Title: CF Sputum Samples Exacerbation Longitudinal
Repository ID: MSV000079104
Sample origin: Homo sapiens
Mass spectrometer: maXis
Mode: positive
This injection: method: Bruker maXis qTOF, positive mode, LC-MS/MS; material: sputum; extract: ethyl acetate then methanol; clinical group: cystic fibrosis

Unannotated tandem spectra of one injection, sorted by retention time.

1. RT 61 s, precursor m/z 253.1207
103.0555 29
105.0724 19
120.0808 100
129.1017 20
134.9426 19
198.9294 26
199.9307 21
200.9229 39
218.9343 21
236.9500 31

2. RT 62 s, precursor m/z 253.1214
120.0816 100
167.9186 12
176.9377 14
198.9285 13
200.9314 13
211.9110 10
216.9340 18
234.9484 19
236.9475 14
237.9424 14

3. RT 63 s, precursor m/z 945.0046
266.0784 37
480.6675 35
507.5086 35
733.2021 42
747.5414 46
757.4393 37
782.1373 37
804.9432 35
834.6069 46
945.0085 100

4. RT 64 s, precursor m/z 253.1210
97.9938 17
103.0533 12
120.0819 100
121.0863 23
185.9243 13
191.9203 11
198.9323 16
208.9315 14
218.9405 21
234.9415 30

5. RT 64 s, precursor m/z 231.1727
97.1158 53
128.0797 56
134.9427 99
168.9301 100
176.9048 61
189.0636 58
191.9424 93
194.9128 100
196.9180 59
200.9436 56

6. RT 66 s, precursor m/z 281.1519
103.0517 43
119.0475 34
120.0809 66
129.1030 30
136.0804 100
137.0797 45
172.0741 62
175.0878 42
182.0639 37
200.0688 50

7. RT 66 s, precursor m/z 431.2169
110.0729 45
152.0823 100
198.0909 44
214.9172 47
236.1091 57
276.8953 55
311.1756 64
359.1837 40
370.8967 62
378.8615 38

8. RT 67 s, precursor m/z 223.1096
98.9840 16
103.0533 52
116.9325 22
117.9306 13
120.0819 100
134.9462 24
152.9530 46
170.9661 16
173.9315 14
184.9730 15

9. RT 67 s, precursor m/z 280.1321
110.0744 71
119.0520 75
120.0798 71
136.0737 57
154.0660 69
163.0366 51
164.0852 50
175.0882 100
182.0666 59
198.9637 55

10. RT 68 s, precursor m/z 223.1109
101.9508 9
103.0550 25
120.0815 100
120.9517 9
121.0859 14
134.9420 10
152.9520 17
154.9962 11
176.9286 10
183.9297 10

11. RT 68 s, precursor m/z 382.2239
98.0713 41
115.0877 52
129.1013 100
130.0497 57
156.0801 59
186.1252 42
201.0843 53
204.1352 57
244.1454 44
374.2482 51

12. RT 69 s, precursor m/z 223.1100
101.9080 7
103.0546 18
116.9321 15
118.9290 12
120.0816 100
121.0860 15
134.9412 14
136.9441 10
152.9532 8
170.9626 8

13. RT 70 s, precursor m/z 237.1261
98.9800 27
101.9482 30
118.0581 25
120.0823 88
150.9643 25
170.9704 26
182.9176 45
189.9266 26
200.9296 100
234.9512 28

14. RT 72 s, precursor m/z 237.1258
107.0482 25
120.0822 100
121.0839 22
125.0882 18
148.0784 28
165.8977 18
176.9418 25
178.9237 18
200.9259 28
218.9362 19

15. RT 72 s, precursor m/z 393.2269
149.0230 55
156.0797 34
164.1074 100
186.1105 46
194.1157 37
196.1340 49
212.1296 71
230.1424 82
276.8960 40
318.8874 37

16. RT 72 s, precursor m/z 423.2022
132.1043 79
162.0582 62
197.1281 52
199.0771 53
210.1191 100
212.0935 85
243.1329 62
299.8735 54
315.8373 52
321.1494 81

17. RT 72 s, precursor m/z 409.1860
126.0541 76
182.0827 60
225.1265 97
265.8350 69
295.1432 67
320.8832 64
325.1407 74
341.2390 64
352.8807 100
373.1654 74

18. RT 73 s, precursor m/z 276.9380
110.0707 36
122.0617 28
134.9430 100
136.0772 31
143.9992 26
144.9129 32
183.9189 32
194.9121 30
239.9359 46
248.9424 33

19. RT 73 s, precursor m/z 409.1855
109.1027 70
183.1204 97
184.1133 96
195.0846 72
310.9310 72
313.9726 72
332.8647 89
332.8901 75
334.8667 100
341.2581 72

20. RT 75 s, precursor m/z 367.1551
146.0601 100
152.9539 26
156.0837 45
188.0702 75
242.9179 28
244.1675 38
259.1236 25
277.9269 28
282.8858 26
328.2080 27

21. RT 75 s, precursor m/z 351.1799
132.1030 100
189.1320 37
194.0464 43
232.9283 50
238.0275 44
290.9018 40
317.1473 36
322.9185 38
325.1505 36
339.8924 39

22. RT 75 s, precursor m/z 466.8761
275.9034 36
311.9200 31
316.0106 28
334.8689 39
349.6578 28
352.8792 60
363.6805 29
370.8860 100
372.8875 35
402.4446 28

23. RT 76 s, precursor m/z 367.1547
118.0663 57
130.0690 38
146.0622 62
156.0809 48
188.0709 100
198.0925 46
226.1143 46
247.1162 35
262.1100 35
315.8594 56

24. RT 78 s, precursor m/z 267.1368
110.0694 23
120.0818 100
121.0838 12
128.1135 11
130.0989 9
143.0717 12
152.9550 14
192.0141 9
236.9526 13
248.9461 9

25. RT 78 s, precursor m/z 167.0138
90.9524 49
103.0571 100
103.0807 50
116.9366 47
120.0799 96
134.9413 84
135.9798 51
136.0772 68
146.0291 48
147.9498 58

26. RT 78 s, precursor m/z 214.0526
88.9544 61
97.9578 81
124.9732 86
133.9826 76
134.9443 89
134.9802 61
138.9615 100
152.9567 90
154.9591 61
168.9725 69

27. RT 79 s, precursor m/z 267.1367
118.0655 10
120.0814 100
131.0508 8
155.9939 10
158.0980 12
176.1171 9
228.9180 9
231.9240 10
236.9531 12
239.9342 9

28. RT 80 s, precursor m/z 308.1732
127.0384 69
129.1025 100
134.9420 55
136.0772 73
146.1191 57
212.1291 78
230.1372 68
255.0605 54
272.1516 76
273.1589 57

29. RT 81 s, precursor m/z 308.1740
98.0397 43
160.0266 48
210.0493 39
224.1273 43
230.1433 62
231.1427 44
265.9064 44
272.1527 98
290.1641 100
291.1586 40

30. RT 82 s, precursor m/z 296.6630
129.1071 71
170.0634 64
173.0786 56
210.9589 43
212.9072 53
225.9347 49
240.0900 46
248.0744 58
253.1213 100
278.1534 64

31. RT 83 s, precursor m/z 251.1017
98.9800 35
110.9754 37
120.0821 47
127.9446 35
129.1043 34
170.9496 34
197.1079 35
202.9569 35
216.9385 48
234.9510 100

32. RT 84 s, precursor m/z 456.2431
155.0838 29
156.0873 31
229.1379 71
246.1320 38
251.1243 30
275.1419 100
308.9220 29
318.9361 29
366.4449 29
418.9315 30

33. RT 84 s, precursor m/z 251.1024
119.0137 28
120.0799 33
129.1031 38
162.9331 34
172.9722 27
181.9174 26
191.9396 45
200.9500 40
234.9431 100
243.0534 26

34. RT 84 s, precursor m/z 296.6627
110.0694 100
130.0852 94
147.1166 82
167.0574 76
173.1291 83
181.0342 61
187.1747 58
215.8869 62
253.1215 85
269.9249 91

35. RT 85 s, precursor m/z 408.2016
132.1027 24
146.0613 64
166.0894 42
183.1174 66
188.0712 100
189.0714 29
207.1118 28
211.1143 33
212.0914 43
229.1231 50

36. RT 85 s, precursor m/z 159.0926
97.9656 34
115.0541 100
117.0571 77
124.9725 27
125.9826 27
130.0665 36
133.9780 47
140.0502 42
142.9868 33
156.9673 39

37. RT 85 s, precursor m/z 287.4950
110.0707 47
156.0784 36
157.1095 48
173.0949 47
193.9494 38
219.0743 45
244.9124 45
261.0597 100
268.1815 37
279.0693 41

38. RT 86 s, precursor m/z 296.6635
116.0728 58
129.1025 54
130.0858 57
138.0928 53
147.1142 66
166.0890 100
223.0780 52
243.9944 65
260.9070 50
278.9065 59

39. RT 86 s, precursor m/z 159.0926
106.9638 36
116.9329 45
117.0561 98
124.9769 36
130.0673 100
134.9434 52
140.9608 50
142.0617 54
142.9860 84
143.0727 34

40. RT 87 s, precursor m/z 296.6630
120.0796 100
130.0893 37
147.1133 29
158.9283 24
166.0868 28
214.7509 26
214.9195 24
231.1162 39
232.9300 30
280.8929 23

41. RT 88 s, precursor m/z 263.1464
104.0549 55
110.0702 92
124.0132 62
140.0408 60
142.9860 69
146.0633 100
188.0698 85
212.9523 60
234.9383 73
236.9566 57

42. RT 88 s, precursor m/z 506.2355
141.1040 100
157.0980 38
169.0997 69
185.0932 41
268.1322 56
338.1457 47
352.8805 45
370.8885 39
374.1117 38
417.5070 38

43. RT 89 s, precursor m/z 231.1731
130.1012 41
133.9797 37
158.9985 41
183.1370 38
191.0886 42
192.9971 40
194.9086 38
200.9517 100
203.9391 40
222.0922 37

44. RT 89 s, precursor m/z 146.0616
88.9525 59
91.0549 52
97.9579 62
115.0536 80
115.9686 64
117.0592 100
120.9429 60
124.9725 53
133.9590 54
142.9931 57

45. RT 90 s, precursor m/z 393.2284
149.0265 100
150.0949 85
164.1070 85
196.0699 57
212.1329 87
216.1267 68
230.1392 78
235.0959 57
243.0565 55
276.8941 66

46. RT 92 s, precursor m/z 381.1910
132.1035 100
134.0672 41
219.1380 57
246.0443 40
247.0912 38
249.0094 38
250.9415 67
316.0814 44
320.9025 39
331.2238 60

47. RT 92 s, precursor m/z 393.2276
130.0694 34
158.9960 35
164.1091 52
212.1313 43
213.9933 34
216.1246 50
230.1467 53
296.9444 34
309.1832 100
324.1357 39

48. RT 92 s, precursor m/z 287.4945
129.1020 39
136.0799 27
155.1623 27
170.9666 32
186.9052 28
204.0187 27
212.9262 30
242.9248 41
262.9336 36
269.1285 100

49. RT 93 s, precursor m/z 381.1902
102.0548 69
132.1025 100
138.0601 36
173.1283 43
197.1350 40
198.1347 44
201.1238 33
210.0724 33
295.1967 33
308.9166 45

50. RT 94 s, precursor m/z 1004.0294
205.0975 16
383.2593 20
766.7186 16
865.2347 21
869.6425 28
904.6681 16
921.9899 20
936.9766 18
944.0043 100
945.0018 31

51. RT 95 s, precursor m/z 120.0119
91.0530 64
116.9330 100
117.9327 82

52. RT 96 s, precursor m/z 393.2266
149.0257 92
164.1085 97
196.1320 81
198.1095 67
212.0414 73
212.1351 87
216.1232 100
294.9026 80
312.9146 80
333.3914 67

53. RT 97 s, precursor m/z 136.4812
90.9467 59
97.9570 54
107.9665 61
110.9796 68
116.9298 76
124.9749 99
125.9730 92
133.9792 71
134.9418 100
134.9809 60

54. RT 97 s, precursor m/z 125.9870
116.9315 100

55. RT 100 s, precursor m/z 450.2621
173.1423 35
181.1359 56
217.1270 47
227.1398 45
229.1530 59
271.1811 55
281.1178 39
285.1094 39
313.1796 37
330.2166 100

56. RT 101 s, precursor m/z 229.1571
116.0720 100
146.9179 43
170.0530 65
188.9870 49
192.9418 44
200.9496 74
201.0674 43
201.9629 43
207.0918 48
212.9247 85

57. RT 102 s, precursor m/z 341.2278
110.0721 100
191.0390 63
240.2473 42
253.1705 39
260.0840 37
280.1664 45
287.9662 42
305.8628 47
310.0984 46
320.7371 41

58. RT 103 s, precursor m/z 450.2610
120.0799 22
173.1405 29
181.1351 27
227.1406 51
271.1736 25
288.2010 23
295.1882 28
330.2168 100
331.2177 30
424.2806 24

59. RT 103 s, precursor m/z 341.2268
110.0711 100
111.0760 60
185.1246 54
204.1324 38
231.0982 55
276.1729 66
281.8977 36
297.1904 62
313.2090 37
332.7070 44

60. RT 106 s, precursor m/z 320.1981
147.1134 61
170.0660 76
198.9592 66
211.1439 57
221.9261 75
244.1689 100
260.9187 68
276.9523 59
280.8976 53
284.6929 63

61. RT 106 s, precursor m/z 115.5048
106.9638 100
110.9742 98

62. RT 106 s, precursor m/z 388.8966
129.1046 75
149.0243 100
167.0404 45
182.0102 47
185.0921 45
272.8920 74
275.8604 48
281.8524 48
336.8832 71
368.9077 45

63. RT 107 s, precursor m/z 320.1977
183.1558 89
198.9589 84
203.9135 60
234.9024 66
244.1674 100
266.0622 62
267.1085 64
274.9224 77
281.9096 60
302.1351 64

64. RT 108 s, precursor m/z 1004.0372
488.4832 20
655.1866 23
697.6878 21
769.8077 18
794.7892 21
801.9759 23
804.7173 18
861.6556 16
944.0086 100
945.0258 29

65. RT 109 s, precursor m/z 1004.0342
690.7294 28
742.6631 20
774.2537 20
811.7275 29
837.6800 29
838.6710 19
871.6450 21
898.9127 22
944.0005 100
944.9999 22

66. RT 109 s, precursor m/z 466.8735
184.1133 53
241.1026 50
274.9003 55
309.1179 50
316.8576 58
340.0562 50
352.8783 100
370.8864 78
371.8939 69
378.8537 57

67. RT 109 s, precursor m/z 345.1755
215.0631 60
229.0445 63
231.0942 100
270.8851 60
275.8968 67
279.8958 60
280.1310 74
284.9314 57
316.1132 56
323.2333 58

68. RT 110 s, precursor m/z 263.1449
96.0810 66
130.0876 65
134.9443 100
183.0966 67
193.8912 68
201.9290 77
232.0907 64
239.9420 62
244.9396 79
256.9609 86

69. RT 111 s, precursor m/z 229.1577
110.9921 50
113.0776 45
116.0722 65
116.9335 58
140.9618 42
146.9179 50
156.9349 42
194.9114 100
198.9704 46
212.9221 42

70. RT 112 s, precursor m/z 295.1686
120.0836 58
134.9424 100
152.9521 43
182.0838 48
260.9172 63
263.0808 38
269.9289 44
271.9277 35
275.0841 59
278.9044 78

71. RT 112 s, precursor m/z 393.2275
114.0935 26
150.0912 22
180.1016 22
182.1201 27
198.1110 42
216.1258 100
309.1826 87
310.1863 24
339.2018 27
357.2080 22

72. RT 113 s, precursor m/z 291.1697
136.0076 82
150.9741 69
155.0879 72
156.0809 100
170.9990 63
187.1148 63
224.8979 65
244.9466 80
263.9207 67
272.9339 84

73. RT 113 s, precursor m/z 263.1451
110.0130 43
180.9084 48
182.8758 41
182.9392 65
183.8990 44
215.9571 42
218.9376 65
229.9128 48
234.9570 100
253.9772 47

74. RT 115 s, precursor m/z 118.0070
97.9925 100
100.9919 76

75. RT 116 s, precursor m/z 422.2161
126.0609 58
129.1049 100
132.1019 92
143.0836 58
162.0580 84
242.1562 56
278.8700 58
284.1607 80
292.8159 59
358.8634 60

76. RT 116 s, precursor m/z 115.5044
115.9763 100

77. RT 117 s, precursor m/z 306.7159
129.1016 94
166.0977 59
194.9162 59
230.9357 100
236.0979 59
244.0566 56
253.1701 72
260.9239 61
263.9048 77
265.9048 84

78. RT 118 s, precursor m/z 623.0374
347.8515 54
359.2459 55
381.2126 62
403.1436 57
411.8292 58
470.9564 57
483.8318 53
512.9346 55
540.0119 100
623.0359 97

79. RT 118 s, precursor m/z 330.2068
127.0098 73
129.1007 66
131.0837 100
171.0667 72
227.8834 65
262.8774 81
262.9129 66
263.9046 80
280.8876 67
289.9521 67

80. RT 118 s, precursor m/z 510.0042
372.1665 100
376.3709 65
378.7182 56
388.8903 66
388.9237 64
396.1928 64
455.1116 58
468.8209 74
469.7565 71
484.7427 63

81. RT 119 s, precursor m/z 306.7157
130.1012 63
227.8853 68
237.1694 63
239.9400 87
251.9039 100
263.9070 73
269.9099 59
269.9327 59
270.1879 69
287.9287 59

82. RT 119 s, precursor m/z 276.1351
130.1103 49
134.9436 80
152.9523 61
158.9306 65
159.0880 73
162.9388 100
180.9519 61
198.9676 49
214.9184 61
230.9289 63

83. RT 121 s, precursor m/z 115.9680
97.9905 100
98.9741 37
100.9939 96

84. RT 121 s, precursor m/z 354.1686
124.9792 61
145.0543 58
166.0893 70
189.0907 100
194.9110 55
214.9172 68
292.1624 64
294.9032 55
296.0465 59
317.7076 56

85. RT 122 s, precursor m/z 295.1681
120.0834 100
136.0802 50
147.1134 32
228.9090 33
230.9400 38
258.0595 34
258.9043 41
260.8972 49
269.9221 31
270.9506 40

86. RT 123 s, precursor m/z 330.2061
140.9159 92
187.1257 61
202.9484 62
217.1181 85
230.0999 73
230.9339 59
230.9853 65
269.9150 60
299.9057 100
306.8895 60

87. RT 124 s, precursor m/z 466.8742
281.8691 39
331.8959 40
334.8633 49
350.8811 39
352.8755 48
359.8157 47
360.7903 45
368.8864 100
370.8787 64
454.6829 41

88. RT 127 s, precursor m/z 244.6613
134.9428 85
136.9725 47
146.0600 69
167.0558 45
182.9835 48
185.0298 52
188.0740 100
194.9113 47
202.9399 47
221.9258 46

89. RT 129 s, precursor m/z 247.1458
126.0418 29
144.9680 26
146.0607 100
147.0517 24
168.9699 26
188.0724 69
209.1561 31
212.9202 60
230.9301 30
240.9265 24

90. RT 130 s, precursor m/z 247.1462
97.9905 19
118.0661 77
119.0697 30
146.0609 100
149.9902 26
158.9810 18
188.0716 21
194.9144 25
212.9298 33
230.9322 19

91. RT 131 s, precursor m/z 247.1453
97.9949 41
118.0656 72
143.0728 43
144.0808 30
146.0610 100
170.0665 24
194.9123 24
200.9498 35
208.9345 22
230.9273 26

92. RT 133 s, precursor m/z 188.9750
116.9330 46
120.9529 40
122.9561 39
131.9647 39
140.9586 100
141.9645 39
142.0712 44
150.9545 61
168.9544 41
176.9765 59

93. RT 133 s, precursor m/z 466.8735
313.3487 48
323.8383 40
334.8629 55
352.8754 58
354.8235 46
360.3708 42
368.9004 44
370.8845 100
396.8507 46
431.0716 41

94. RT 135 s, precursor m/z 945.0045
193.0524 33
206.0306 27
471.2372 29
680.1160 32
692.3833 28
728.3010 35
769.2226 35
819.0073 50
925.0260 30
945.0041 100

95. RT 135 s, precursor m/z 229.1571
116.0755 100
145.9330 66
146.9155 64
155.9150 58
158.9684 65
162.0510 61
178.9462 65
191.9417 75
194.9111 67
200.9460 66

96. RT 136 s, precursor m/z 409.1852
233.9378 61
245.9163 64
260.9289 69
284.9549 60
302.8897 68
323.0187 60
342.2434 89
342.9212 66
350.8884 100
370.8759 71

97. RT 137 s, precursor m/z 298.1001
136.0629 100
146.9956 12
159.9385 14
163.0442 13
190.9373 14
194.8996 20
196.0866 12
198.9031 13
232.9312 12
248.9509 13

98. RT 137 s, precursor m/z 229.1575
116.0699 100
122.9517 71
136.0076 65
139.9984 41
178.9116 40
191.9403 43
192.9556 42
197.0856 43
200.9444 42
212.9152 40

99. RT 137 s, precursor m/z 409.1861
96.0439 100
115.9827 86
130.0490 100
212.0964 62
260.9160 62
281.9727 70
295.9130 65
316.8426 75
352.8786 70
368.8797 79

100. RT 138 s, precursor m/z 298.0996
98.9741 8
119.0310 12
136.0621 100
137.0614 8
182.9404 8
193.0192 8
230.9361 8
260.8944 10
260.9321 11
277.9169 8

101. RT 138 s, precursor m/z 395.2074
128.1098 54
129.1080 75
150.0898 100
216.1252 65
230.1452 59
276.9044 67
304.8290 46
309.1823 59
312.9120 56
366.3801 46

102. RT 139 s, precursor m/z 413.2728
169.1329 64
216.1005 59
264.0210 59
267.0988 68
286.8643 64
302.8343 60
304.9298 61
316.8551 100
350.8688 59
370.8870 100

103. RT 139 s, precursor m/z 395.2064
129.1121 58
132.1067 47
150.0951 68
182.1230 63
216.1254 100
276.1745 44
276.8761 55
305.2496 51
309.1853 63
325.9081 46

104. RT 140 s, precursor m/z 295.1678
120.0817 25
121.0874 13
123.0490 13
136.0624 100
170.9288 12
189.0335 12
195.1236 14
212.0993 13
240.9450 14
252.9221 14

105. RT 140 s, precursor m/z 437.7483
127.0881 80
155.0838 100
309.8847 53
312.9261 50
314.1560 53
336.1808 52
336.9731 57
346.4165 56
350.2199 50
409.2081 62

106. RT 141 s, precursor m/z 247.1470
115.0549 14
118.0665 62
119.0701 18
126.0360 13
143.0741 41
144.0799 36
146.0613 100
147.0614 14
184.9595 14
232.9404 16

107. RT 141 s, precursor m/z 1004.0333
422.3397 20
498.4791 24
612.9512 18
805.6209 22
824.7813 19
865.5567 15
943.9991 100
945.0069 18
946.0205 17
949.0897 18

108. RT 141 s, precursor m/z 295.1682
103.0625 16
120.0808 31
130.1057 18
134.9390 23
135.0461 16
136.0642 100
182.0935 16
238.9135 17
251.9267 17
278.9080 26

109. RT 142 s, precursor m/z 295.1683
120.0825 38
134.9420 27
136.0624 100
180.9364 23
189.8964 27
230.9309 25
233.1105 27
251.9103 24
269.9229 30
278.9066 24

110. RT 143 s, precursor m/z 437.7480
127.0874 70
139.0557 51
155.0858 75
270.1126 59
301.1653 57
312.1837 100
361.2080 78
367.8629 51
380.2356 61
406.3266 59

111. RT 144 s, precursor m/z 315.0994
136.0796 41
158.9358 43
224.8919 64
237.1664 43
246.9035 69
258.9017 41
278.9066 78
296.9220 100
297.9106 51
298.9162 59

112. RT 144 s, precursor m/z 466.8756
214.9114 32
321.3826 33
334.8618 51
341.0185 33
352.8753 73
356.1406 37
361.1193 31
368.8902 100
370.8894 68
387.1654 31

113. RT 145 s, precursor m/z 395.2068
101.0719 92
132.1048 100
150.0921 90
211.1468 98
216.1289 83
217.1315 69
294.9552 77
307.9084 67
309.1823 90
310.1840 75

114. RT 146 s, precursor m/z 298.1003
119.0353 20
129.1020 18
136.0631 100
137.0638 14
173.9394 15
212.9228 24
215.8957 25
230.9319 16
231.9331 13
278.9099 17

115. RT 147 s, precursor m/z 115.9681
67.5812 8
97.9925 73
110.9754 53
115.9677 100

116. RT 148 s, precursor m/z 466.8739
255.8869 48
292.9068 96
294.1730 57
334.8697 59
335.8634 52
350.2982 53
356.4298 52
368.8876 93
377.1860 85
388.9087 100

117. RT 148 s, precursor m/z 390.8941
127.0412 54
149.0210 52
182.1203 37
216.1257 51
230.1397 100
307.1782 37
309.1831 35
312.9225 43
335.8999 36
338.9048 53

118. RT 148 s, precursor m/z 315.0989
120.0792 53
147.1085 46
160.0291 58
222.8908 46
234.9190 49
237.9086 52
243.8794 61
260.9075 47
278.9056 100
279.9112 59
